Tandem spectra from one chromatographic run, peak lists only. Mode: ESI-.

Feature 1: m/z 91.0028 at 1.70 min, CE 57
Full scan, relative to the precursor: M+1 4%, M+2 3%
> 50 %: 84.0052; 77.7525; 63.8675

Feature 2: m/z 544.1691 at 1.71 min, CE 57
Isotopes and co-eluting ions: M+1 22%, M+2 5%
> 50 %: 300.0989; 127.0504; 179.4453; 316.6568; 50.3496; 55.3661; 161.5715

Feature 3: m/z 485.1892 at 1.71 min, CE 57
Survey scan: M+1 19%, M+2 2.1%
> 50 %: 241.1196
20–50 %: 197.1295
5–20 %: 141.1018; 82.0291

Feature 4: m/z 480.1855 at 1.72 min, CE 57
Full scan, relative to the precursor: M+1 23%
> 50 %: 213.0879
20–50 %: 169.0983
5–20 %: 152.1833; 213.9062

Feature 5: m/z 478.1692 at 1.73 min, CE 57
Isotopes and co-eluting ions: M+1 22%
> 50 %: 211.0721
20–50 %: 167.0820
5–20 %: 174.2197; 307.0725

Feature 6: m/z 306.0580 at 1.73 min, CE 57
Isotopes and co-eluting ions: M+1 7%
> 50 %: 61.9874
≤ 5 %: 72.0727; 302.5694; 56.9337; 134.3212; 66.3523; 53.7950

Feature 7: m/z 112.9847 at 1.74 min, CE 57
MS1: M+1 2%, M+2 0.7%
> 50 %: 68.9948
≤ 5 %: 112.9846

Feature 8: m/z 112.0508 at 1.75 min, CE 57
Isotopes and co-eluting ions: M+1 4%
> 50 %: 112.0508
≤ 5 %: 62.9304; 94.0823; 52.2395

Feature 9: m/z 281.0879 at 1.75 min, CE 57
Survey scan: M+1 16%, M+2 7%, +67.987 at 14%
> 50 %: 213.0875; 235.0815; 243.0644; 80.9645; 250.2646; 141.0210

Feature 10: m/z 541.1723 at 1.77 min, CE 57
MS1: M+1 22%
> 50 %: 134.0468
20–50 %: 290.3333; 178.8093; 79.0495

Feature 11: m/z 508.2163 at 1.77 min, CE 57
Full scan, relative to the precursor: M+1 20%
> 50 %: 325.8992; 412.7917; 50.0234; 88.9574; 160.9445; 112.0632

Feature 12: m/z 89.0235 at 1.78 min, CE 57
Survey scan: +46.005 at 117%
> 50 %: 89.0234
5–20 %: 64.6449

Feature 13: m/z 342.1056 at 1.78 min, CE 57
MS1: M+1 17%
> 50 %: 75.0078
5–20 %: 238.0381; 95.9581; 68.0862

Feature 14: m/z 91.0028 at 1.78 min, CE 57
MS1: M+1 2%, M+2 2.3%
> 50 %: 62.1475; 85.8937

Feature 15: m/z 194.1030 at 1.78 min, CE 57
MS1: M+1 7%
> 50 %: 150.0555; 104.9325; 61.8469; 75.8142

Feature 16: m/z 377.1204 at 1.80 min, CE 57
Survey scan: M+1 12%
> 50 %: 133.0502
20–50 %: 51.4517; 50.2788; 72.6128; 110.9480; 74.6553

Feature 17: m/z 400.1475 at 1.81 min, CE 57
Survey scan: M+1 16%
> 50 %: 133.0497
20–50 %: 150.0576; 67.9579; 50.9148

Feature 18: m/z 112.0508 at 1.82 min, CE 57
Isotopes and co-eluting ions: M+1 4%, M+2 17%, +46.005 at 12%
> 50 %: 112.0507
20–50 %: 67.0292
5–20 %: 55.9104; 57.0601; 50.9710

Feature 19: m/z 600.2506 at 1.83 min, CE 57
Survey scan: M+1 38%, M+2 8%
> 50 %: 600.2462; 544.7709; 569.1462; 226.2029; 75.9588

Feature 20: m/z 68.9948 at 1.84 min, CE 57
> 50 %: 68.9948
≤ 5 %: 51.4468

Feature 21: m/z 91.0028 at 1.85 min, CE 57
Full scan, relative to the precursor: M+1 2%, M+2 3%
> 50 %: 79.8814; 55.8441

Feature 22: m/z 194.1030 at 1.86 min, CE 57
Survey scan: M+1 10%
> 50 %: 79.9564; 60.6784; 109.4869; 63.3591; 84.4023; 60.4630; 85.2529

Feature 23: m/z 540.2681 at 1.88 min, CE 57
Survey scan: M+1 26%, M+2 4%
> 50 %: 312.1565
20–50 %: 469.2888; 243.8901; 523.5247

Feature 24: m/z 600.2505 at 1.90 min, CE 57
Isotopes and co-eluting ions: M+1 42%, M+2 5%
> 50 %: 600.2504
20–50 %: 114.0550; 532.2314; 307.1855; 322.0308; 69.9831

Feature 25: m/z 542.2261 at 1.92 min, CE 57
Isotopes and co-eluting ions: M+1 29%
> 50 %: 314.1129; 227.1033; 224.3894; 262.6452; 68.3134; 69.3010; 58.5384; 62.4305; 95.3271

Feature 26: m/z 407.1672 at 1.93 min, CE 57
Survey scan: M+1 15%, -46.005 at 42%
> 50 %: 227.1036
20–50 %: 183.1130; 318.8277
5–20 %: 60.9827

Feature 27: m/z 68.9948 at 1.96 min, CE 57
> 50 %: 68.9948
5–20 %: 63.5621
≤ 5 %: 61.2614; 64.6880; 56.8451; 64.4519

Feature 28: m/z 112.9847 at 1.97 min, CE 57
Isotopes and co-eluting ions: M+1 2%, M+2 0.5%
> 50 %: 68.9948
≤ 5 %: 112.9849

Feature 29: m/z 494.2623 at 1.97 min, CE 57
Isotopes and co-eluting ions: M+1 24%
> 50 %: 494.2618
20–50 %: 419.0533; 452.0547; 469.3693; 94.0607; 117.1138; 114.9176

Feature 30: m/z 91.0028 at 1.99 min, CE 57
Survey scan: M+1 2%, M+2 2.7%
> 50 %: 82.7929

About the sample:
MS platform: Thermo Q Exactive HF hybrid Orbitrap
This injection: run type: medium control; material: bacterial growth medium; treatment: Tolterodinetartrate; medium: Brain Heart Infusion; dose: 20 µM; chromatography: HILIC; ACQUITY UPLC BEH Amide (150 x 2.1mm,1.7um)
Title: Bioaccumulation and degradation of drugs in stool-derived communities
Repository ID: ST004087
